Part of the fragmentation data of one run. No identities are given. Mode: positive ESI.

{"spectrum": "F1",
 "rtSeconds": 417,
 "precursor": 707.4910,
 "mzs": [144.068, 184.076, 185.077, 218.168, 263.237, 287.086, 317.122, 329.139, 373.227, 552.020, 601.406, 643.996, 654.399, 705.494, 705.525, 707.491],
 "intensities": [3.7, 35.7, 10.6, 4.3, 3.3, 3.9, 3.3, 3.2, 4.8, 3.8, 4.1, 4.1, 3.4, 4.0, 5.0, 100.0]}

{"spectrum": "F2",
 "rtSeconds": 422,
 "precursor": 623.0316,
 "mzs": [269.939, 287.948, 289.945, 331.953, 351.959, 353.954, 393.970, 413.976, 415.973, 455.989, 457.985, 475.995, 477.989, 540.007, 541.008, 558.016, 559.016, 623.032],
 "intensities": [4.4, 3.7, 7.0, 11.5, 9.7, 5.4, 20.1, 12.1, 9.5, 19.2, 5.2, 19.1, 35.4, 100.0, 12.1, 31.6, 4.7, 93.5]}

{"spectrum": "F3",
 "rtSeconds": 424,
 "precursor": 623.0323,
 "mzs": [125.995, 287.949, 289.941, 331.953, 351.962, 353.956, 393.971, 413.975, 415.974, 455.986, 457.981, 475.992, 477.989, 540.006, 541.009, 558.018, 559.016, 623.032],
 "intensities": [5.1, 5.8, 5.2, 9.6, 8.0, 4.5, 22.5, 15.5, 14.7, 18.8, 7.3, 20.6, 39.1, 98.4, 13.0, 31.6, 4.0, 100.0]}

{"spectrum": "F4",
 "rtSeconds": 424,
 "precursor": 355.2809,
 "mzs": [101.063, 107.092, 112.085, 113.083, 135.081, 161.105, 164.937, 172.014, 173.087, 202.098, 206.198, 208.212, 282.316, 295.281, 311.303, 335.190, 336.369, 355.280],
 "intensities": [3.2, 2.4, 2.0, 2.0, 2.5, 2.6, 2.7, 2.2, 1.8, 1.9, 2.2, 2.3, 2.0, 2.9, 2.3, 2.5, 4.1, 100.0]}

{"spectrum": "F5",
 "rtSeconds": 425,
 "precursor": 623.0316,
 "mzs": [289.944, 329.956, 331.954, 351.961, 353.956, 393.969, 395.967, 413.976, 415.973, 455.986, 457.985, 475.993, 477.990, 478.986, 540.006, 541.007, 558.016, 623.032],
 "intensities": [7.4, 4.4, 12.1, 7.0, 5.2, 20.5, 4.5, 13.6, 14.5, 17.4, 6.9, 21.3, 40.2, 4.6, 98.9, 11.2, 35.3, 100.0]}

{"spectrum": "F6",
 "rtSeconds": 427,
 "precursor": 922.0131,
 "mzs": [118.085, 167.139, 184.073, 197.081, 198.995, 279.233, 298.348, 333.249, 335.260, 337.276, 338.269, 368.293, 445.338, 503.280, 561.305, 666.621, 802.574, 922.012],
 "intensities": [6.1, 5.4, 8.3, 6.9, 5.2, 6.7, 16.3, 7.1, 13.2, 23.6, 8.7, 5.7, 5.2, 5.6, 5.1, 6.3, 5.6, 100.0]}

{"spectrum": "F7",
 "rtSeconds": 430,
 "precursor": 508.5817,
 "mzs": [107.975, 146.998, 184.075, 194.982, 212.948, 213.074, 225.102, 229.083, 238.050, 256.295, 258.091, 283.267, 285.336, 301.911, 363.237, 375.100, 385.264, 508.582],
 "intensities": [3.5, 2.5, 12.7, 2.0, 2.3, 2.3, 2.0, 2.1, 2.8, 2.7, 2.8, 3.1, 3.3, 2.3, 2.2, 2.5, 2.8, 100.0]}

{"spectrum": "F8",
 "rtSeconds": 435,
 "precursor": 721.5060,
 "mzs": [147.123, 151.148, 161.131, 184.074, 185.081, 191.003, 206.197, 289.151, 328.108, 337.273, 342.174, 353.124, 373.195, 420.257, 540.346, 583.501, 719.628, 721.508],
 "intensities": [2.0, 2.1, 2.2, 38.9, 5.3, 2.0, 2.6, 1.9, 2.2, 7.8, 1.9, 2.0, 1.9, 1.9, 2.1, 2.2, 2.0, 100.0]}

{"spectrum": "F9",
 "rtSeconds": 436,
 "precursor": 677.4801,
 "mzs": [97.098, 133.988, 134.091, 135.084, 155.078, 161.104, 173.116, 179.110, 184.075, 189.113, 206.186, 210.208, 217.993, 331.059, 495.405, 539.473, 657.383, 677.483],
 "intensities": [1.2, 0.9, 1.4, 1.1, 1.3, 1.1, 1.6, 1.2, 39.5, 0.9, 1.0, 1.0, 0.9, 1.1, 3.6, 1.0, 0.9, 100.0]}

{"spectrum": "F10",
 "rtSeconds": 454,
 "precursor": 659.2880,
 "mzs": [121.106, 184.074, 186.077, 204.084, 206.192, 208.207, 249.187, 336.327, 337.281, 366.388, 502.500, 503.498, 520.512, 521.510, 522.523, 560.498, 639.314, 659.282],
 "intensities": [2.1, 7.5, 4.1, 3.8, 5.4, 9.2, 2.5, 2.8, 2.6, 3.0, 10.3, 4.1, 14.3, 2.9, 2.3, 2.2, 2.7, 100.0]}

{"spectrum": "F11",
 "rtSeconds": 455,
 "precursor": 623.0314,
 "mzs": [289.944, 331.953, 351.960, 353.956, 393.968, 395.968, 413.976, 415.971, 455.988, 457.982, 475.994, 477.989, 478.990, 481.424, 540.006, 541.011, 558.017, 623.032],
 "intensities": [7.4, 11.6, 9.6, 5.7, 23.9, 4.8, 17.2, 12.7, 26.2, 7.3, 23.6, 37.2, 4.8, 6.9, 100.0, 11.3, 30.1, 92.9]}

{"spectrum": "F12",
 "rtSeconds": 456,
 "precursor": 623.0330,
 "mzs": [289.942, 290.929, 291.939, 331.955, 351.959, 353.955, 393.970, 413.974, 415.972, 455.987, 457.983, 475.991, 477.989, 481.422, 540.005, 541.010, 558.017, 623.031],
 "intensities": [6.9, 5.3, 5.1, 9.5, 8.2, 5.7, 23.6, 15.7, 14.7, 19.8, 7.0, 24.1, 38.3, 7.3, 100.0, 12.6, 32.2, 94.9]}

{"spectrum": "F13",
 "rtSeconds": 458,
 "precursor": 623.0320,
 "mzs": [287.947, 289.943, 331.955, 351.960, 353.956, 393.970, 395.963, 413.976, 415.971, 455.986, 457.983, 475.992, 477.990, 478.979, 540.005, 541.008, 558.017, 623.032],
 "intensities": [4.9, 6.7, 11.7, 9.3, 5.5, 21.1, 4.7, 12.5, 13.6, 18.1, 5.4, 24.4, 39.6, 4.8, 100.0, 10.3, 30.3, 88.9]}

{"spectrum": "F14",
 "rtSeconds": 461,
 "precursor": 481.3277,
 "mzs": [145.107, 149.059, 150.065, 151.073, 165.129, 172.163, 191.185, 192.184, 200.239, 210.072, 254.296, 256.303, 292.217, 340.226, 353.251, 355.223, 355.263, 481.330],
 "intensities": [14.2, 15.9, 37.1, 39.9, 12.8, 14.4, 11.3, 12.3, 10.7, 13.3, 12.7, 24.1, 11.3, 11.6, 24.3, 18.9, 26.0, 100.0]}

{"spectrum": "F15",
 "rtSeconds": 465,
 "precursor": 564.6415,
 "mzs": [107.093, 139.076, 159.083, 173.134, 181.108, 184.074, 209.213, 225.132, 270.278, 282.294, 284.338, 300.291, 312.319, 341.175, 445.804, 509.254, 562.617, 564.643],
 "intensities": [2.1, 2.0, 2.0, 2.1, 2.0, 2.2, 1.8, 1.9, 2.4, 2.9, 2.0, 2.2, 2.0, 1.9, 1.9, 1.7, 2.9, 100.0]}

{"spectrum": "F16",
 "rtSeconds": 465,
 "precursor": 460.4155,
 "mzs": [103.056, 131.053, 133.067, 145.067, 146.071, 149.063, 150.065, 151.079, 152.076, 159.082, 160.083, 163.078, 164.082, 177.094, 195.143, 443.388, 444.395, 460.414],
 "intensities": [11.2, 17.9, 7.4, 17.0, 8.4, 100.0, 9.7, 57.6, 5.4, 20.8, 6.5, 37.9, 8.2, 21.6, 4.6, 21.6, 5.1, 41.1]}

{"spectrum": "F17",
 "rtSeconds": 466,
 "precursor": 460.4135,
 "mzs": [103.059, 123.048, 131.052, 137.063, 145.069, 149.062, 150.068, 151.079, 152.082, 159.083, 163.078, 164.085, 173.103, 177.094, 191.108, 195.140, 443.389, 460.414],
 "intensities": [6.4, 7.1, 14.1, 15.8, 10.1, 100.0, 10.2, 50.4, 6.5, 9.9, 69.3, 5.7, 5.1, 31.0, 5.9, 6.1, 19.1, 29.7]}

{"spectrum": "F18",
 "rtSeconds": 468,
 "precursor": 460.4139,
 "mzs": [123.047, 131.055, 133.070, 137.064, 145.067, 149.062, 150.067, 151.078, 152.077, 159.082, 163.078, 164.082, 173.094, 177.093, 191.106, 443.382, 444.386, 460.414],
 "intensities": [7.0, 11.4, 3.1, 11.5, 7.8, 100.0, 9.0, 60.0, 3.2, 16.3, 48.3, 4.5, 3.2, 24.3, 6.0, 13.8, 3.1, 27.4]}

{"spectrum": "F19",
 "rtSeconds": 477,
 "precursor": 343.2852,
 "mzs": [98.990, 111.118, 125.003, 140.157, 184.025, 184.075, 185.077, 186.082, 206.189, 208.208, 209.181, 209.209, 210.217, 223.139, 298.314, 312.333, 340.390, 341.395],
 "intensities": [2.7, 4.0, 10.7, 3.0, 2.7, 100.0, 3.2, 5.8, 11.8, 52.0, 3.1, 7.2, 5.6, 3.5, 4.0, 6.6, 3.5, 6.7]}

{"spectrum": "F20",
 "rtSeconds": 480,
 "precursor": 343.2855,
 "mzs": [125.005, 177.102, 184.075, 185.078, 206.192, 207.192, 208.207, 209.212, 298.309, 312.322, 341.397],
 "intensities": [3.8, 2.0, 100.0, 10.2, 12.2, 2.1, 56.4, 5.4, 5.5, 2.6, 6.2]}

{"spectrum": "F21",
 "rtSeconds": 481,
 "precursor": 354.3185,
 "mzs": [96.086, 98.989, 109.106, 117.077, 125.004, 147.089, 184.075, 185.077, 186.079, 206.191, 208.207, 209.210, 312.326],
 "intensities": [2.8, 2.1, 2.6, 4.0, 10.5, 2.5, 100.0, 4.2, 2.0, 2.0, 67.0, 11.6, 6.1]}

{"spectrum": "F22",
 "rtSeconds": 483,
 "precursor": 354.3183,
 "mzs": [98.992, 117.080, 125.005, 131.094, 184.075, 185.084, 206.194, 208.207, 209.210, 312.333, 313.334],
 "intensities": [2.1, 2.3, 8.9, 2.5, 100.0, 4.3, 2.6, 54.8, 14.1, 2.5, 2.1]}

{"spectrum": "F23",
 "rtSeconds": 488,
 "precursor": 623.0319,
 "mzs": [289.943, 331.955, 333.947, 351.959, 353.955, 393.970, 413.977, 415.971, 455.985, 457.983, 475.992, 477.989, 540.006, 541.008, 558.016, 559.019, 620.707, 623.033],
 "intensities": [5.2, 12.7, 5.3, 10.2, 5.7, 25.5, 16.4, 11.8, 21.2, 7.4, 23.3, 37.0, 100.0, 12.3, 36.4, 5.2, 9.0, 91.6]}

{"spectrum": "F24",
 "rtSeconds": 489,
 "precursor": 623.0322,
 "mzs": [269.937, 287.947, 289.943, 329.955, 331.954, 351.958, 393.969, 413.975, 415.972, 455.987, 457.981, 475.994, 477.988, 540.005, 541.008, 558.017, 620.707, 623.031],
 "intensities": [5.1, 5.2, 6.0, 5.0, 9.2, 7.7, 23.4, 13.2, 12.0, 17.9, 6.5, 24.3, 33.5, 100.0, 12.2, 32.9, 11.8, 84.7]}

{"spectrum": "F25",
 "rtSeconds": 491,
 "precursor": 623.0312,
 "mzs": [125.996, 289.943, 291.941, 331.955, 351.959, 353.954, 393.971, 413.978, 415.972, 455.986, 457.981, 475.993, 477.989, 540.005, 541.010, 558.016, 620.708, 623.032],
 "intensities": [5.1, 6.5, 5.2, 12.6, 9.6, 5.5, 21.2, 15.5, 13.7, 18.3, 6.5, 22.5, 37.8, 100.0, 13.5, 29.4, 11.0, 88.6]}

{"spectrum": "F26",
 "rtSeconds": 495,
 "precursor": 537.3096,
 "mzs": [282.276, 284.329, 285.336, 534.591, 535.595, 537.309],
 "intensities": [1.1, 6.0, 0.8, 2.5, 1.8, 100.0]}

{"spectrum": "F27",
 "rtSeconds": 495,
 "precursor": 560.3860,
 "mzs": [197.037, 219.179, 271.110, 291.078, 347.140, 348.142, 403.202, 404.201, 405.205, 459.263, 460.270, 515.327, 516.333],
 "intensities": [2.7, 2.3, 2.4, 8.2, 43.1, 4.3, 100.0, 19.1, 5.9, 33.2, 9.7, 7.5, 7.8]}

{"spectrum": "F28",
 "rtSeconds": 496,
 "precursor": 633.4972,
 "mzs": [95.091, 107.088, 121.104, 180.176, 181.174, 182.188, 208.206, 209.208, 308.294, 312.327, 336.325, 337.327, 338.345, 474.465, 475.470, 476.471, 492.476, 493.481],
 "intensities": [4.6, 4.2, 7.3, 100.0, 7.3, 4.5, 26.1, 5.7, 7.2, 3.6, 24.6, 4.7, 4.2, 70.3, 25.8, 5.3, 57.9, 22.4]}

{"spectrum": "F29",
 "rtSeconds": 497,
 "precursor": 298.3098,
 "mzs": [140.152, 144.145, 147.124, 160.096, 172.174, 185.095, 200.141, 200.195, 214.118, 242.244, 257.296, 282.276, 298.309],
 "intensities": [1.7, 1.8, 1.9, 1.5, 2.8, 1.7, 1.6, 1.7, 2.6, 2.1, 1.8, 1.6, 100.0]}

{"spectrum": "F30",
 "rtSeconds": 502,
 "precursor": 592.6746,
 "mzs": [284.326, 340.393, 589.467, 590.658, 592.673],
 "intensities": [1.2, 1.5, 0.6, 3.1, 100.0]}

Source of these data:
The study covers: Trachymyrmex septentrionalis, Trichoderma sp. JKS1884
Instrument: maXis
Study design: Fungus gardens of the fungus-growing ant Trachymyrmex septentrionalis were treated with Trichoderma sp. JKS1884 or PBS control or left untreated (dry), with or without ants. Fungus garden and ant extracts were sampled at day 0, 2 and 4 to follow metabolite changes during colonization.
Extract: dichloromethane:methanol 2:1
Material: ants
Treatment: PBS control
Time: day 0
Dataset: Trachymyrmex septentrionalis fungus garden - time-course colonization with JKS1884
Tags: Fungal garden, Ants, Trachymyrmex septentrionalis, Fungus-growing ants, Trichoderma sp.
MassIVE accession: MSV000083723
